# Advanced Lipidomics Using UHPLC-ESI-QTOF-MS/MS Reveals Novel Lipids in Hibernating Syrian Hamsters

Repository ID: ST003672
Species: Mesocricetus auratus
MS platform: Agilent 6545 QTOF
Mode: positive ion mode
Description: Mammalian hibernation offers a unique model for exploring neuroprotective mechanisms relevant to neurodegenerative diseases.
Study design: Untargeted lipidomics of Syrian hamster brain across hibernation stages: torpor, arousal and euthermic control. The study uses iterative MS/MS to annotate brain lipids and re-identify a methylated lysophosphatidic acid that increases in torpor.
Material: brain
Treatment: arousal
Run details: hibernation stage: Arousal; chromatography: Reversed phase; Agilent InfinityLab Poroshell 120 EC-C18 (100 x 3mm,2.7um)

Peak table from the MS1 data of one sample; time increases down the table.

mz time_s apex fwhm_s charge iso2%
659.513 557 5.2e2 10 - -
982.455 558 1.5e3 12 - -
763.547 558 1.4e3 7 - -
798.602 558 7.2e2 16 - -
188.968 558 6.2e2 8 - -
605.455 558 5.7e2 10 - -
862.556 559 1.6e3 21 - -
410.324 559 9.8e2 24 - -
770.507 559 6.8e2 7 - -
531.450 559 5.6e2 11 - -
778.613 560 9.4e2 11 1 -
854.681 560 6.8e2 6 - -
896.667 560 6.8e2 17 - -
573.464 560 5.6e2 9 - -
198.993 561 6.2e2 10 - -
1568.162 561 5.9e2 8 1 103
799.604 561 5.7e2 15 - -
766.560 562 3.6e3 10 1 -
770.061 562 2.2e3 11 1 -
914.544 562 6.9e2 8 - -
1078.511 562 6.9e2 5 - -
938.582 563 1.4e3 11 1 -
941.557 563 9.3e2 14 1 -
742.538 563 8.5e2 22 - -
964.577 563 8.4e2 11 - -
568.333 563 7.7e2 6 - -
913.552 563 7.5e2 12 - -
1532.102 563 6.5e2 8 1 -
896.568 563 5.8e2 4 - -
367.270 563 5.3e2 15 - -
773.584 563 5.2e2 8 - -
1510.156 564 4.5e3 8 - -
1494.145 564 4.3e3 11 1 49
602.490 564 2.5e3 10 1 -
872.557 564 1.9e3 10 1 30
1150.044 564 1.0e3 6 1 -
567.324 564 7.0e2 13 - -
449.395 564 6.1e2 9 - -
1149.849 564 5.4e2 6 - -
1512.162 565 2.3e3 8 1 -
